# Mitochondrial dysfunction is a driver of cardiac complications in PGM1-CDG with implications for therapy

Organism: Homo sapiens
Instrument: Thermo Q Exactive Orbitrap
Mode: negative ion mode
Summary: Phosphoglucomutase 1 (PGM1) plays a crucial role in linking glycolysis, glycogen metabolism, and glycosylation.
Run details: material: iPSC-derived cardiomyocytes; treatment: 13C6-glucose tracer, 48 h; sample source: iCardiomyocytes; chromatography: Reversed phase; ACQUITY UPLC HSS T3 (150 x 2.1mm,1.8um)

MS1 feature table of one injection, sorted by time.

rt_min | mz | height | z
15.96 | 268.119 | 8.0e6 | 1
15.96 | 119.035 | 4.6e6 | -
15.96 | 197.040 | 2.8e6 | 1
15.96 | 170.119 | 2.5e6 | -
15.96 | 111.009 | 2.5e6 | -
15.96 | 114.019 | 8.6e5 | -
15.97 | 184.098 | 6.2e5 | -
15.99 | 286.238 | 6.0e5 | -
16.04 | 196.036 | 8.3e6 | -
16.04 | 119.035 | 4.5e6 | -
16.04 | 176.065 | 1.0e6 | -
16.05 | 121.029 | 1.0e7 | 1
16.10 | 119.035 | 4.2e6 | -
16.12 | 195.033 | 1.1e7 | -
16.12 | 116.929 | 1.6e7 | -
16.12 | 175.061 | 1.4e7 | -
16.12 | 132.923 | 3.1e6 | -
16.14 | 141.017 | 1.6e7 | -
16.14 | 155.002 | 4.0e6 | -
16.15 | 116.929 | 1.6e7 | -
16.23 | 87.046 | 5.0e5 | -
16.28 | 172.098 | 3.3e6 | 1
16.32 | 133.014 | 6.2e6 | -
16.32 | 119.035 | 4.7e6 | -
16.32 | 116.921 | 3.4e6 | -
16.34 | 131.071 | 1.9e6 | -
16.36 | 141.017 | 1.5e7 | -
16.41 | 119.035 | 4.5e6 | -
16.45 | 116.921 | 3.3e6 | -
16.47 | 100.934 | 5.6e6 | -
16.48 | 159.103 | 9.2e6 | -
16.49 | 116.929 | 1.6e7 | -
16.50 | 116.921 | 3.4e6 | -
16.55 | 155.002 | 3.4e6 | -
16.55 | 270.134 | 2.0e6 | 1
16.55 | 198.113 | 1.7e6 | -
16.56 | 212.129 | 4.7e5 | -
16.58 | 119.035 | 4.7e6 | -
16.60 | 100.934 | 5.7e6 | -
16.63 | 116.921 | 3.8e6 | -
16.63 | 180.103 | 5.6e5 | -
16.67 | 141.017 | 1.2e7 | -
16.68 | 119.035 | 4.3e6 | -
16.72 | 99.926 | 2.4e6 | -
16.73 | 141.017 | 1.2e7 | -
16.73 | 157.087 | 9.0e6 | 1
16.73 | 100.934 | 5.9e6 | -
16.75 | 352.157 | 9.5e5 | -
16.78 | 119.035 | 4.4e6 | -
16.78 | 99.926 | 2.3e6 | -
16.81 | 214.145 | 5.8e5 | 1
16.83 | 141.017 | 1.2e7 | -
16.83 | 119.035 | 4.2e6 | -
16.83 | 369.275 | 5.2e5 | -
16.87 | 155.071 | 1.1e7 | -
16.89 | 130.944 | 1.4e7 | -
16.89 | 115.040 | 4.2e6 | -
16.89 | 132.923 | 4.0e6 | -
16.89 | 159.030 | 1.9e6 | 1
16.90 | 141.017 | 1.2e7 | -
16.91 | 288.181 | 2.2e6 | -
16.93 | 205.035 | 1.2e6 | -
16.93 | 224.129 | 6.8e5 | -
16.95 | 155.071 | 1.2e7 | 1
16.95 | 111.082 | 2.9e6 | 1
16.95 | 192.067 | 2.9e6 | -
16.96 | 119.035 | 4.5e6 | -
16.99 | 141.017 | 1.2e7 | -
17.01 | 241.106 | 8.4e5 | 1
17.03 | 119.035 | 4.2e6 | -
17.04 | 129.056 | 7.0e6 | -
17.08 | 129.056 | 1.1e7 | -
17.12 | 141.017 | 1.3e7 | -
17.12 | 156.103 | 4.5e6 | -
17.12 | 132.923 | 4.3e6 | -
17.12 | 116.921 | 3.8e6 | -
17.12 | 168.103 | 7.6e5 | 1
17.18 | 130.944 | 1.3e7 | -
17.18 | 99.926 | 2.4e6 | -
17.18 | 258.134 | 6.4e5 | -
17.20 | 145.087 | 8.2e6 | -
17.28 | 100.934 | 6.2e6 | -
17.28 | 172.991 | 1.3e6 | 1
17.29 | 141.017 | 1.2e7 | -
17.29 | 119.035 | 4.6e6 | -
17.29 | 132.923 | 4.1e6 | -
17.29 | 187.098 | 4.1e6 | 1
17.29 | 143.108 | 2.8e6 | 1
17.29 | 211.059 | 5.0e5 | -
17.33 | 116.921 | 3.5e6 | -
17.41 | 87.045 | 1.7e7 | -
17.41 | 119.035 | 4.0e6 | -
17.46 | 119.035 | 4.3e6 | -
17.46 | 132.923 | 3.9e6 | -
17.46 | 116.921 | 3.5e6 | -
17.47 | 146.090 | 1.1e6 | -
17.49 | 87.045 | 1.7e7 | -
17.53 | 145.087 | 1.2e7 | -
17.53 | 130.944 | 1.2e7 | -
17.55 | 145.087 | 1.3e7 | -
